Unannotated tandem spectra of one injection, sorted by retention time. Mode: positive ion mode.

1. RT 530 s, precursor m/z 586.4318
```
125.130=19.30
160.121=19.93
250.059=18.98
306.124=36.40
307.131=23.73
362.185=45.26
363.193=23.41
418.250=100.00
419.256=46.51
474.310=90.19
475.314=54.10
530.360=32.59
531.372=21.84
586.438=20.25
```

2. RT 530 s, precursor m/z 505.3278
```
119.082=24.34
136.094=25.66
155.067=19.91
169.096=18.58
193.163=19.91
203.028=21.24
205.198=20.35
215.138=19.03
277.260=22.12
348.773=21.68
417.255=24.78
503.314=36.28
503.420=39.38
505.334=100.00
```

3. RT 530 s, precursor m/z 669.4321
```
217.101=16.14
225.110=19.30
226.961=18.25
265.960=15.78
271.159=17.19
283.258=25.61
311.293=17.54
336.216=18.59
429.277=19.65
482.304=20.00
559.505=17.54
625.914=20.35
667.435=33.33
669.440=100.00
```

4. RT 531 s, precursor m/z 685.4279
```
172.143=6.31
240.150=6.17
262.875=6.74
350.365=6.03
352.814=8.32
362.180=6.03
418.249=5.88
418.996=6.31
440.191=6.46
646.488=7.46
655.913=6.46
682.774=7.89
683.428=19.65
685.434=100.00
```

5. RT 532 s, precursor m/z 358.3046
```
123.119=17.83
147.096=17.44
155.091=17.05
158.092=19.76
216.094=17.05
230.146=18.60
244.186=17.83
288.173=22.86
339.244=17.05
342.272=79.05
343.286=31.79
344.282=17.44
356.273=17.44
358.306=100.00
```

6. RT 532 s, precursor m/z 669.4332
```
164.099=10.00
217.172=13.18
245.900=11.82
254.717=11.14
283.267=11.36
311.294=14.32
340.768=11.14
359.885=11.14
375.182=12.73
461.892=11.36
474.311=12.05
633.025=10.91
667.539=12.95
669.439=100.00
```

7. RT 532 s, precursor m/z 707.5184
```
122.096=100.00
123.095=17.29
342.202=8.06
418.254=10.63
474.310=33.76
475.315=7.71
530.368=10.75
531.366=12.03
591.394=7.48
665.455=8.64
669.435=12.27
670.432=9.46
670.463=7.24
705.448=10.16
```

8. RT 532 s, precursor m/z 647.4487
```
362.196=5.23
368.152=4.46
423.212=5.38
424.213=4.46
437.281=4.39
474.314=4.85
493.868=4.54
535.333=11.69
536.351=6.46
537.331=5.69
591.397=5.08
608.416=100.00
609.416=41.70
610.415=11.69
```

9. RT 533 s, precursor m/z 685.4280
```
102.124=11.32
158.963=10.70
474.304=13.17
475.348=10.91
530.374=17.08
531.385=16.05
559.858=10.91
590.728=11.52
648.367=12.14
655.409=12.14
682.980=10.91
683.422=15.43
683.511=12.55
685.431=100.00
```

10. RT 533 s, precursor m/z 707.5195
```
107.070=9.28
122.096=100.00
123.096=12.31
124.085=7.67
362.187=11.40
418.250=12.92
419.257=9.39
474.313=29.66
475.316=14.73
530.370=22.09
531.370=7.57
532.388=7.67
587.447=17.86
669.438=11.30
```

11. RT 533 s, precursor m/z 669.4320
```
129.981=11.70
226.948=11.26
265.974=13.46
283.256=14.58
298.137=13.24
301.211=11.70
312.294=13.24
565.405=13.46
609.431=11.26
632.094=12.81
667.432=13.02
667.444=22.29
667.789=11.48
669.437=100.00
```

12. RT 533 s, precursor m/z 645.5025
```
129.995=5.69
147.118=5.11
240.953=6.55
385.226=6.36
475.329=6.65
535.345=9.25
586.439=6.65
591.333=6.07
591.399=5.30
608.417=100.00
609.424=22.06
642.727=5.30
642.762=5.69
643.376=5.11
```

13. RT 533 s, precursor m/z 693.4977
```
108.080=100.00
143.073=14.26
226.947=14.72
281.118=13.31
335.147=13.54
362.182=14.97
474.310=23.75
475.325=13.78
530.354=32.79
531.369=19.96
690.507=13.54
691.463=16.15
691.792=17.81
693.489=30.64
```

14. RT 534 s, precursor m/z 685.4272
```
151.150=7.44
159.967=7.70
170.076=7.44
327.079=6.92
362.193=7.57
423.744=8.23
474.310=11.88
530.368=9.79
587.434=7.44
633.395=7.05
657.383=6.52
670.574=7.05
683.436=10.71
685.433=100.00
```

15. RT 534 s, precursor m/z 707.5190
```
107.073=9.03
122.096=100.00
123.098=14.18
124.100=12.38
362.189=13.46
418.241=14.45
474.312=24.12
475.331=9.84
530.373=17.98
586.407=8.76
586.441=16.08
608.406=7.95
669.438=11.74
705.489=10.30
```

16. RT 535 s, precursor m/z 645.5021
```
240.962=8.22
242.958=4.65
351.212=4.89
385.230=4.27
423.202=5.35
475.307=4.97
479.252=4.58
535.330=13.27
592.407=4.42
608.420=100.00
609.416=26.15
617.467=4.58
643.417=6.67
645.495=8.45
```

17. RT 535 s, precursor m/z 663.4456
```
135.109=32.40
221.970=35.21
252.852=33.81
308.184=35.91
334.208=37.33
407.228=38.72
439.225=33.11
495.269=85.21
496.256=46.48
531.380=40.84
608.417=34.50
642.111=39.43
661.444=53.52
661.494=100.00
```

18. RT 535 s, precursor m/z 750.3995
```
165.143=3.85
331.138=4.28
387.205=5.81
441.287=6.71
631.425=4.09
653.314=9.56
693.349=21.15
694.346=10.69
695.350=14.05
696.348=9.86
709.378=100.00
710.383=46.66
711.377=40.67
712.377=20.29
```

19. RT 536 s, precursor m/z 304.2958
```
91.055=35.67
92.059=18.99
126.961=17.83
161.125=20.15
181.113=19.76
185.110=17.44
188.070=22.09
196.109=17.05
204.170=19.38
212.234=100.00
213.240=27.12
232.202=18.21
291.113=18.21
304.296=29.47
```

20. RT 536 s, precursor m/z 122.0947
```
69.939=13.20
83.053=17.82
92.049=15.19
93.052=15.84
95.023=12.54
106.065=57.76
107.072=100.00
107.116=5.94
108.076=13.87
122.097=26.39
```

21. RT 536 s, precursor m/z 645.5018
```
202.991=7.54
212.136=7.54
240.958=11.11
385.230=10.57
465.243=7.27
474.308=8.09
479.268=8.23
530.386=11.80
536.334=11.66
591.404=8.78
608.418=100.00
609.422=15.22
620.731=8.78
643.908=13.44
```

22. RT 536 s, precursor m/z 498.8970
```
129.952=46.36
129.990=28.47
158.963=100.00
172.109=29.81
177.164=31.79
211.128=34.45
214.176=31.13
226.951=36.43
281.084=29.81
325.274=45.70
482.509=29.81
496.801=35.11
497.302=29.15
497.380=29.81
```

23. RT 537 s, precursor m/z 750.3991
```
333.063=5.77
471.159=6.57
505.184=5.43
631.426=9.66
653.327=7.55
693.347=25.90
694.347=12.29
695.349=12.57
696.356=7.72
709.380=100.00
710.385=44.09
711.378=69.43
712.380=29.74
713.387=5.49
```

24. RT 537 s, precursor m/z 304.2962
```
91.054=50.78
145.068=26.98
155.069=21.17
161.117=30.69
176.852=25.39
181.113=50.24
187.097=22.75
204.133=25.39
212.236=100.00
213.241=43.38
244.115=27.51
244.205=28.56
284.203=22.22
304.296=43.38
```

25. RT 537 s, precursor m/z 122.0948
```
91.961=15.75
92.052=38.57
94.063=35.42
103.957=28.34
106.064=100.00
106.099=43.31
107.071=99.22
107.869=10.24
108.057=27.56
108.072=34.64
120.075=35.42
122.095=39.38
```

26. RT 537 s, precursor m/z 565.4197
```
157.120=12.95
158.962=40.28
226.949=18.03
279.156=14.93
381.267=13.24
416.938=14.37
511.293=12.95
524.428=13.24
530.260=14.09
535.807=15.49
563.371=100.00
563.476=19.15
563.798=14.93
565.417=41.14
```

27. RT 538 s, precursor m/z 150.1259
```
72.064=34.28
106.063=34.28
118.059=39.28
120.077=27.15
121.088=30.71
132.052=24.28
132.068=29.30
134.095=47.85
135.102=100.00
136.050=37.13
148.114=35.72
150.128=32.15
```

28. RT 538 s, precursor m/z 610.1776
```
147.064=35.21
149.043=41.53
221.084=65.82
239.094=44.78
266.997=55.22
281.049=61.38
285.010=66.31
299.058=47.68
355.070=98.29
356.066=29.57
357.069=41.53
400.978=31.62
420.991=29.91
608.413=100.00
```

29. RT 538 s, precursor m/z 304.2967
```
91.057=39.60
129.077=16.39
134.093=23.60
142.075=16.80
148.000=24.00
174.101=19.20
198.124=18.01
212.235=100.00
214.240=19.20
221.997=16.80
243.152=18.40
272.196=16.80
276.154=17.60
302.243=17.60
```

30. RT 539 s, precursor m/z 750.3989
```
331.142=6.50
333.053=6.09
387.206=8.90
419.208=5.41
449.137=5.68
487.188=6.02
653.315=6.43
693.351=23.61
695.340=11.50
696.346=7.53
709.378=100.00
710.378=50.24
711.380=63.43
712.375=19.17
```

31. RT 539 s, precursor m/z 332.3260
```
91.055=43.04
115.953=28.49
136.111=27.86
145.099=27.22
189.109=31.64
190.082=25.95
201.113=39.23
217.063=27.22
228.172=36.72
240.266=100.00
241.270=34.18
302.171=31.01
312.799=39.23
332.330=53.17
```

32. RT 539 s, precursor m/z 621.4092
```
102.949=19.04
122.096=14.00
240.965=13.72
311.289=18.48
315.169=14.28
333.064=21.01
399.128=18.48
401.932=14.28
454.217=14.28
507.263=14.00
533.353=13.44
581.424=15.12
619.408=33.89
621.418=100.00
```

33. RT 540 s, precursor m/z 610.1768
```
147.062=49.51
149.045=78.96
221.083=71.04
239.091=70.07
240.099=30.44
266.998=100.00
281.051=85.64
285.008=74.02
287.012=30.20
299.059=81.45
355.070=76.71
356.069=34.40
357.064=49.00
608.418=53.71
```

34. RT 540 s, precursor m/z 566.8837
```
90.975=40.14
129.988=36.21
153.146=41.75
158.963=88.97
189.164=35.43
226.949=81.88
255.025=36.21
267.214=37.00
285.170=44.08
390.151=40.14
395.164=37.00
563.366=61.43
564.377=100.00
564.419=63.77
```

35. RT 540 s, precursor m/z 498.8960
```
90.977=26.95
158.964=100.00
159.112=21.57
159.967=21.08
166.107=29.42
169.104=21.08
185.889=22.55
226.954=25.49
251.105=25.00
273.260=23.54
401.855=22.06
496.295=26.46
496.328=21.57
496.355=32.35
```

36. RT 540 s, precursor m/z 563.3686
```
90.977=10.46
129.985=17.58
158.968=13.60
185.134=8.79
197.239=9.00
226.951=26.37
250.178=15.27
298.250=9.41
308.162=10.67
521.418=9.83
522.384=17.79
560.319=10.04
561.390=26.98
563.372=100.00
```

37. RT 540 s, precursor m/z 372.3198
```
71.969=19.85
200.115=25.10
209.119=16.86
226.159=18.73
229.144=22.09
244.195=16.86
245.179=18.73
246.188=19.10
299.155=17.98
327.139=17.60
342.257=17.60
356.289=30.35
357.297=22.85
372.322=100.00
```

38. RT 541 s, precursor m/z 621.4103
```
108.080=20.06
171.113=16.05
193.190=16.05
240.934=18.82
242.981=13.89
243.943=15.73
377.193=13.89
454.216=22.53
511.251=14.50
566.309=14.20
606.393=15.73
619.400=43.82
619.455=23.46
621.415=100.00
```

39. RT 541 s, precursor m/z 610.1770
```
147.063=48.17
167.055=30.57
221.082=51.61
239.096=25.10
266.996=62.74
281.051=37.04
282.055=23.89
283.029=25.29
285.008=100.00
299.057=41.70
344.973=26.93
355.069=58.30
356.072=51.61
400.985=53.42
```

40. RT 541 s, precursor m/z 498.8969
```
109.103=59.31
127.113=52.31
133.104=59.31
158.962=98.84
170.970=67.46
184.893=100.00
205.073=55.81
239.180=54.65
270.088=60.46
410.263=56.99
455.320=61.62
495.806=60.46
496.338=59.31
496.386=82.54
```

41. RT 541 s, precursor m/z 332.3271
```
89.983=35.21
92.047=36.79
116.106=51.22
122.101=36.01
152.185=40.80
160.111=35.21
166.059=39.21
166.082=52.00
181.086=35.21
235.100=37.60
240.269=100.00
241.270=41.60
271.048=46.41
302.165=35.21
```

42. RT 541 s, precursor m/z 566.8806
```
98.894=47.71
122.096=45.86
158.962=100.00
165.078=43.13
221.129=46.78
226.162=45.86
226.949=88.10
233.148=46.78
274.252=42.20
523.393=66.04
542.378=51.37
563.376=57.80
564.377=96.30
564.648=43.13
```

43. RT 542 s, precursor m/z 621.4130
```
151.023=12.81
216.920=12.00
226.953=23.46
342.096=13.33
455.211=24.80
456.212=12.54
510.270=17.60
511.291=20.26
551.338=14.93
566.335=21.34
615.545=13.06
619.414=14.40
619.883=13.60
621.412=100.00
```

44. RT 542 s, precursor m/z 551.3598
```
97.101=32.16
105.070=26.80
106.074=30.36
149.131=26.80
158.037=33.34
173.140=26.80
269.196=30.36
296.291=30.96
298.345=62.52
369.192=26.80
411.946=26.80
490.706=40.48
549.328=27.38
551.360=100.00
```

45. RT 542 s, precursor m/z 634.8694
```
130.927=27.64
158.962=77.05
221.156=35.30
226.952=100.00
235.088=28.25
349.193=34.11
380.234=35.89
394.204=32.35
539.637=30.59
541.438=28.25
545.437=34.11
593.469=28.83
631.409=32.35
631.443=44.12
```

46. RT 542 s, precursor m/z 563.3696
```
90.976=41.01
107.964=36.75
158.963=67.51
210.117=38.46
226.951=91.43
246.884=37.59
264.074=39.30
326.229=41.01
334.150=36.75
519.355=46.14
521.380=64.09
521.428=43.59
561.396=100.00
561.503=39.30
```

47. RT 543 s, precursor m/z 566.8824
```
122.094=25.00
123.086=25.00
144.996=26.83
158.963=35.99
173.124=28.05
184.893=23.78
226.949=80.47
264.178=31.71
523.389=29.27
530.806=29.88
563.367=92.09
563.451=25.61
564.370=100.00
565.370=48.17
```

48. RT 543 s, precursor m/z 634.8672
```
117.051=23.07
122.095=23.54
155.138=22.62
158.961=57.47
195.121=23.07
216.152=23.54
221.150=25.78
225.884=22.17
226.950=100.00
283.271=23.99
411.881=22.62
521.288=57.03
523.327=23.54
524.282=23.07
```

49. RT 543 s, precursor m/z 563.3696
```
67.946=10.63
91.051=10.85
158.961=14.10
223.986=10.85
226.948=18.01
247.241=10.85
259.088=9.76
514.349=10.63
521.387=12.59
523.399=10.63
560.414=18.43
561.410=26.90
561.477=9.76
563.373=100.00
```

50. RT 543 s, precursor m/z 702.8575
```
90.973=19.77
138.834=19.39
158.963=53.99
159.972=18.64
184.877=18.64
226.949=100.00
349.275=22.44
425.787=25.10
452.270=22.44
584.399=21.68
644.363=35.35
645.372=34.22
646.376=30.81
670.884=25.48
```

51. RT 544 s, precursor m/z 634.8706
```
122.097=37.31
133.070=38.06
135.109=38.79
158.963=45.53
191.865=38.79
226.951=100.00
227.130=41.03
283.264=37.31
329.151=38.06
523.307=44.77
535.337=39.54
593.444=37.31
593.475=78.33
610.331=42.53
```

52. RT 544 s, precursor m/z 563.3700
```
145.097=13.37
158.967=20.50
176.149=11.36
203.911=12.92
204.164=10.02
226.950=19.60
383.248=10.25
406.217=11.13
491.364=11.13
519.360=16.04
521.376=14.70
561.346=10.91
561.394=27.83
563.371=100.00
```

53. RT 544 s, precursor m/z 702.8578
```
107.083=19.38
151.052=17.35
157.123=19.04
158.962=27.54
226.949=100.00
227.958=31.30
265.970=17.00
299.064=18.03
360.097=21.77
549.354=17.35
589.319=18.71
645.353=42.50
646.359=20.75
656.934=17.69
```

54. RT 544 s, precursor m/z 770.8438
```
108.080=21.25
109.079=15.26
150.830=16.35
158.961=40.87
186.124=14.17
219.173=47.41
220.174=14.17
226.950=100.00
282.066=16.08
362.932=14.17
561.361=14.44
743.502=14.71
767.072=17.44
768.825=14.71
```

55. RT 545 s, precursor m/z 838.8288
```
98.007=20.41
158.967=38.38
163.125=20.81
213.056=21.63
226.950=100.00
294.932=20.81
296.912=21.63
355.072=20.81
362.918=68.99
363.937=20.81
430.918=59.57
540.396=21.63
788.392=24.08
819.054=26.12
```

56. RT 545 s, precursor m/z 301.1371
```
77.092=31.54
80.958=28.86
91.051=32.23
132.973=37.57
165.920=34.89
171.112=48.32
184.882=32.23
185.112=100.00
198.125=29.54
212.143=49.00
213.146=29.54
228.172=34.89
254.196=42.29
298.901=29.54
```

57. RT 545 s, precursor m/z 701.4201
```
158.965=46.29
164.151=21.90
226.952=100.00
234.073=24.79
341.018=21.90
362.921=23.56
379.229=22.31
589.302=30.98
620.895=22.73
629.304=27.27
645.358=96.68
646.367=37.60
699.406=22.31
701.424=59.08
```

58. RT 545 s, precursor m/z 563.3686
```
90.973=10.57
117.086=13.61
150.835=11.04
158.960=24.88
189.125=12.67
220.786=10.80
224.141=10.57
226.952=31.69
310.326=12.67
521.372=16.43
524.380=10.80
561.517=11.97
561.805=12.44
563.375=100.00
```

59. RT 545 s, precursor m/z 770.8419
```
109.926=32.42
110.065=22.52
133.985=22.07
158.964=51.81
189.014=22.07
209.129=23.43
219.171=71.19
226.950=100.00
315.187=31.54
362.927=29.74
425.130=24.78
540.350=22.97
573.694=23.43
741.734=21.62
```

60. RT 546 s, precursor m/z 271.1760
```
61.067=35.38
118.033=33.08
132.077=39.23
155.069=40.77
170.097=36.91
171.102=79.98
182.089=48.46
183.107=45.39
184.112=92.29
185.050=40.77
185.116=85.40
187.092=34.62
198.130=100.00
202.162=41.53
```

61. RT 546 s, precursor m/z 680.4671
```
311.312=40.98
327.080=49.33
439.203=77.08
495.264=83.35
496.266=45.16
551.330=100.00
552.342=47.94
607.391=89.57
633.396=50.00
663.437=39.59
664.446=66.69
678.450=52.10
678.784=43.06
680.458=49.33
```

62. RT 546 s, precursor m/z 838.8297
```
121.989=42.07
129.979=39.99
142.092=37.94
158.971=53.12
179.093=35.18
226.948=100.00
249.870=40.70
251.086=37.23
362.921=51.03
430.921=68.95
566.874=60.01
640.433=38.62
836.244=35.86
836.558=39.99
```

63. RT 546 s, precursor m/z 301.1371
```
91.051=42.21
91.074=39.45
144.082=42.21
155.071=39.45
179.104=55.03
184.112=45.87
198.126=63.28
212.136=40.36
212.238=100.00
213.137=40.36
227.160=39.45
235.155=43.12
282.223=40.36
299.199=76.12
```

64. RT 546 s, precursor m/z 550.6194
```
129.983=19.07
154.992=14.72
165.152=14.72
270.278=16.05
275.176=14.38
278.155=14.72
298.347=20.74
299.350=21.74
311.203=15.72
313.183=25.42
369.214=14.38
507.334=19.73
508.309=24.74
550.623=100.00
```

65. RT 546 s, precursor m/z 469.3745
```
149.131=67.71
158.962=70.95
179.085=72.57
199.136=72.57
218.150=74.19
224.060=72.57
233.939=77.39
308.180=67.71
322.251=70.95
351.186=69.33
379.226=75.77
429.314=100.00
453.321=72.57
467.389=85.49
```

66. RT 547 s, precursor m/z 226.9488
```
100.955=53.12
107.054=55.22
118.965=54.15
149.043=59.38
164.904=53.12
169.075=100.00
170.088=54.15
171.104=95.85
180.072=54.15
184.096=60.40
197.109=62.50
209.102=77.10
210.111=62.50
212.118=51.03
```

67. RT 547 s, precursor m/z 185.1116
```
97.910=46.80
98.960=69.14
100.957=42.55
115.962=40.43
116.970=53.17
126.966=57.47
144.073=46.80
155.060=100.00
158.092=52.15
168.083=65.97
170.083=40.43
171.108=92.53
172.091=48.93
181.073=42.55
```

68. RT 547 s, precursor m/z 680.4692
```
312.863=25.24
327.075=44.15
364.176=26.69
388.322=24.76
393.817=29.13
438.285=24.76
439.201=81.55
440.012=26.20
440.203=33.98
495.257=100.00
495.309=25.72
551.326=60.17
607.383=25.72
663.455=34.47
```

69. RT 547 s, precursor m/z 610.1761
```
122.098=46.02
147.062=67.48
165.080=38.09
201.955=42.07
202.096=39.67
225.034=65.87
255.225=38.89
266.997=44.43
299.076=42.07
300.062=65.87
355.069=100.00
356.094=44.43
568.456=87.30
608.407=50.78
```

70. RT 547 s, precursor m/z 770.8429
```
107.995=17.57
108.078=18.27
108.099=17.92
117.088=18.64
218.261=16.85
219.172=100.00
220.171=17.20
226.951=28.66
239.106=19.36
243.925=23.30
305.203=17.57
499.894=16.85
566.248=19.36
769.047=16.49
```

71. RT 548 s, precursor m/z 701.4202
```
101.062=21.34
175.956=24.00
226.947=25.34
244.003=20.45
252.963=21.78
292.201=22.67
312.687=27.56
341.124=21.34
589.311=24.00
645.363=40.89
698.474=23.56
698.548=24.89
698.989=28.44
701.425=100.00
```

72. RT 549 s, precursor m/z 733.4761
```
129.986=36.47
207.101=34.45
208.110=36.47
247.980=37.16
380.249=35.13
450.212=39.18
471.283=36.47
548.262=39.18
553.307=35.13
619.321=49.32
620.322=43.24
621.364=33.79
683.771=35.13
733.477=100.00
```

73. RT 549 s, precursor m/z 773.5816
```
72.040=27.95
108.084=20.96
206.129=23.14
219.171=100.00
220.180=51.51
221.173=20.96
256.210=22.27
453.284=20.52
455.392=20.96
509.338=44.53
619.313=27.08
763.372=20.52
771.516=30.57
773.584=83.40
```

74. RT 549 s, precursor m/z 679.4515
```
327.089=40.36
362.158=29.25
383.139=39.77
439.198=47.36
440.203=44.43
495.261=76.61
496.272=43.29
515.577=29.83
551.326=49.71
607.378=54.98
608.393=40.94
663.466=39.18
677.429=31.57
679.460=100.00
```

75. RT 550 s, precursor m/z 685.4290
```
122.098=8.42
128.104=8.42
177.114=8.42
230.916=9.74
254.171=9.08
265.976=8.75
268.159=8.75
269.255=10.39
440.233=8.42
508.313=10.72
532.834=8.42
582.000=8.58
643.373=9.57
685.433=100.00
```

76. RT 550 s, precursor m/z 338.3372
```
71.092=33.67
103.904=40.82
114.088=33.67
135.116=100.00
136.864=42.85
166.017=36.74
196.851=57.13
200.850=38.77
226.132=45.92
256.260=38.77
257.258=35.72
282.140=35.72
318.144=32.64
320.193=47.95
```

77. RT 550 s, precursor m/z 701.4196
```
136.111=31.13
158.957=40.11
202.133=25.15
219.065=29.35
546.204=27.54
589.351=25.76
603.408=26.95
621.391=32.32
642.091=28.74
645.360=26.34
645.394=41.92
698.138=31.13
698.469=38.33
701.420=100.00
```

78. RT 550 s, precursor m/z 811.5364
```
136.080=58.53
150.128=54.87
158.965=100.00
212.133=52.43
225.110=52.43
242.913=56.10
247.739=52.43
278.826=52.43
449.224=52.43
511.270=53.63
537.402=60.97
654.645=51.20
808.543=59.73
809.615=47.57
```

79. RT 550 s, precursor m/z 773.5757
```
147.079=23.99
203.145=21.14
219.171=100.00
220.175=56.10
226.953=40.23
303.194=21.55
305.195=34.16
306.199=26.83
316.120=31.30
455.302=18.30
483.318=20.32
550.007=22.36
705.325=23.99
773.580=77.64
```

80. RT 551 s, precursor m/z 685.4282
```
123.114=14.33
125.061=14.90
137.111=16.33
158.963=25.22
174.084=13.18
184.888=14.61
211.090=14.90
273.129=15.19
294.868=12.89
311.294=15.48
475.279=13.76
530.879=13.76
683.434=16.33
685.429=100.00
```

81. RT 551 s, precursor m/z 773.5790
```
121.975=15.28
219.173=100.00
220.177=24.30
226.944=25.00
291.178=24.66
305.193=35.06
315.173=18.75
384.788=15.28
388.279=14.59
439.357=14.93
454.288=20.84
620.324=14.93
693.046=14.59
773.582=93.75
```

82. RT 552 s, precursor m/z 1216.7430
```
226.962=34.86
228.022=37.98
409.831=28.67
445.364=34.86
582.721=31.77
589.104=42.62
685.440=30.22
936.614=29.45
950.425=30.99
1011.125=30.99
1026.991=30.22
1140.372=34.86
1214.640=30.22
1216.749=100.00
```

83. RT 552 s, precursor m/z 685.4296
```
192.074=30.42
231.083=26.90
242.066=23.39
246.828=26.90
250.179=25.15
282.277=23.97
316.804=26.90
328.234=23.39
329.321=25.15
514.416=25.73
682.468=31.01
683.131=26.90
683.412=23.97
685.432=100.00
```

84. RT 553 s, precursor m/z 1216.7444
```
44.903=25.37
69.096=35.82
158.967=20.90
174.938=19.90
260.933=23.39
287.210=21.40
355.075=17.91
557.458=17.91
645.348=17.41
681.436=17.41
832.873=18.41
962.211=23.88
1092.398=20.90
1216.752=100.00
```

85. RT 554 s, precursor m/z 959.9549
```
174.949=38.72
175.871=43.02
187.040=50.54
226.953=100.00
299.155=41.94
307.883=54.83
330.861=54.83
347.896=46.24
362.919=38.72
410.823=36.55
471.437=45.17
517.476=45.17
709.559=36.55
807.044=38.72
```

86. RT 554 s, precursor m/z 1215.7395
```
313.052=72.03
430.886=70.01
441.283=100.00
441.357=70.01
443.345=82.01
449.819=78.05
579.879=78.05
701.407=75.99
710.381=74.01
721.763=90.01
794.545=72.03
823.976=82.01
855.525=75.99
1145.451=72.03
```

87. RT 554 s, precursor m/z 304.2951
```
115.966=47.83
123.006=42.38
185.120=40.21
196.033=60.89
210.123=36.96
211.024=45.65
212.236=100.00
213.236=34.79
214.132=48.90
261.148=44.56
285.140=41.31
286.182=36.96
288.166=38.04
304.296=33.69
```

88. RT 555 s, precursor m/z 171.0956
```
126.626=5.49
136.050=54.93
156.079=100.00
157.083=10.99
```

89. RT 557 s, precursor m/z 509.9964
```
123.117=47.83
187.179=50.00
214.918=47.83
261.097=55.42
263.844=46.73
278.175=60.89
293.843=59.77
308.813=53.27
332.224=50.00
332.819=55.42
366.855=46.73
428.461=54.35
494.766=67.38
507.312=100.00
```

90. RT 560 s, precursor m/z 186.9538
```
97.967=100.00
98.960=41.43
99.961=39.65
111.124=25.22
112.926=30.64
114.950=41.43
115.051=37.84
116.948=27.03
116.970=95.51
128.964=36.04
132.950=46.85
153.043=37.84
171.108=42.33
179.917=25.22
```

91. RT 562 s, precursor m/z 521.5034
```
214.921=100.00
223.122=57.96
247.892=62.50
299.337=56.84
321.917=97.71
341.819=54.54
342.916=54.54
347.806=50.00
367.297=48.85
374.815=54.54
394.318=62.50
395.486=61.38
422.818=56.84
485.789=65.92
```

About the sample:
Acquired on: maXis
Dose: 10 µM
Extract: methanol
Run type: standard
Dataset: NIH Pharmacologically Active Library
Repository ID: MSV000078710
